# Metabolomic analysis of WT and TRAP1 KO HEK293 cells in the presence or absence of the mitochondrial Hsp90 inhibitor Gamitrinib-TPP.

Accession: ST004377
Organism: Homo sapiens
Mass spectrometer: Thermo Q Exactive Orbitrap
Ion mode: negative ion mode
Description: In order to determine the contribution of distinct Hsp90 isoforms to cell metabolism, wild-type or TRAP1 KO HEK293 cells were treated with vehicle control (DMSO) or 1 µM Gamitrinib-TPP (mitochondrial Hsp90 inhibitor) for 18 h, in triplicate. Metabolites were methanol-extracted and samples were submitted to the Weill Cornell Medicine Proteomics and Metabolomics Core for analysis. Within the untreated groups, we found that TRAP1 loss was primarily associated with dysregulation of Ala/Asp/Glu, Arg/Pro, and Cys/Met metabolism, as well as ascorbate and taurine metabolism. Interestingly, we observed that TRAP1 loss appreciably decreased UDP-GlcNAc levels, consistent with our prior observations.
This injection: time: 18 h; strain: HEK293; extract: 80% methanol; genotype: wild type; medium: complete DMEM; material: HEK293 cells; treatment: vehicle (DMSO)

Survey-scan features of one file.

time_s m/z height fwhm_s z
632 128.010 1.5e5 5 -
632 396.019 9.9e4 7 -
632 80.965 8.0e4 8 -
632 341.109 6.6e4 8 -
632 263.114 6.6e4 24 -
632 192.036 5.9e4 7 -
632 189.077 5.7e4 35 -
632 396.006 4.8e4 14 -
632 217.108 3.8e4 15 -
633 466.124 4.1e5 14 1
633 79.957 4.0e5 7 -
633 521.033 2.7e5 14 -
633 543.016 2.1e5 17 -
633 375.108 1.3e5 6 -
633 325.126 9.4e4 8 -
633 646.054 8.3e4 7 -
633 170.833 5.8e4 5 -
633 624.071 5.6e4 12 -
633 344.936 5.5e4 11 -
633 231.088 5.5e4 11 -
633 793.057 5.1e4 11 -
633 179.035 4.8e4 24 -
633 419.996 4.7e4 15 -
633 347.075 3.7e4 8 -
634 320.092 4.3e5 12 1
634 319.006 3.2e5 12 -
634 124.044 2.1e5 15 -
634 190.039 2.0e5 11 -
634 215.044 1.9e5 17 -
634 161.057 1.4e5 16 -
634 239.925 1.3e5 22 -
634 241.922 1.3e5 15 -
634 198.018 1.3e5 8 -
634 406.902 1.2e5 9 -
634 321.003 1.2e5 8 -
634 318.011 9.4e4 10 -
634 194.049 7.8e4 16 -
634 154.934 7.3e4 5 -
634 199.937 7.0e4 18 -
634 252.055 6.4e4 16 -
634 217.930 5.6e4 6 -
634 217.041 4.1e4 7 -
636 130.062 4.1e5 9 -
636 128.055 2.7e5 5 -
636 217.038 1.9e5 16 -
636 134.944 1.9e5 22 -
636 216.088 1.4e5 9 -
636 379.909 1.1e5 19 -
636 152.937 9.3e4 9 -
636 143.989 8.3e4 5 -
636 128.072 7.0e4 11 -
636 283.111 6.3e4 12 -
636 172.098 5.6e4 11 -
637 336.899 5.0e5 20 -
637 390.886 1.7e5 9 -
637 287.911 1.5e5 7 -
637 335.902 1.3e5 7 -
637 346.891 1.3e5 9 -
637 208.924 9.9e4 6 -
637 392.883 9.7e4 18 -
637 301.983 9.0e4 6 -
637 441.872 6.2e4 11 -
638 125.004 4.4e5 13 -
638 159.984 2.4e5 12 -
638 132.886 2.1e5 11 -
638 280.088 1.7e5 12 -
638 161.981 1.2e5 11 -
638 129.893 1.1e5 6 -
638 259.921 1.1e5 13 -
638 303.980 8.9e4 7 -
638 355.919 8.7e4 18 -
638 328.484 8.1e4 11 -
638 106.923 7.4e4 7 -
639 315.905 2.4e5 13 -
639 240.982 2.1e5 19 -
639 233.935 1.6e5 18 -
639 206.103 1.4e5 8 -
639 245.114 1.1e5 11 -
639 439.876 1.1e5 13 -
639 462.055 1.0e5 8 -
639 200.951 1.0e5 13 -
639 248.980 1.0e5 14 -
639 255.938 9.8e4 14 -
639 305.064 9.3e4 9 -
639 278.938 8.7e4 7 -
639 436.890 4.7e4 16 -
639 263.097 4.1e4 20 -
640 251.945 4.8e5 19 -
640 195.976 4.7e5 15 -
640 142.973 4.4e5 13 -
640 193.979 3.9e5 15 -
640 197.958 3.9e5 15 -
640 384.078 3.9e5 13 1
640 218.941 3.6e5 21 -
640 236.114 3.1e5 14 -
640 220.938 2.3e5 21 -
640 80.975 2.3e5 21 -
640 356.916 2.2e5 15 1
640 202.971 1.3e5 8 -
640 275.935 1.3e5 18 -
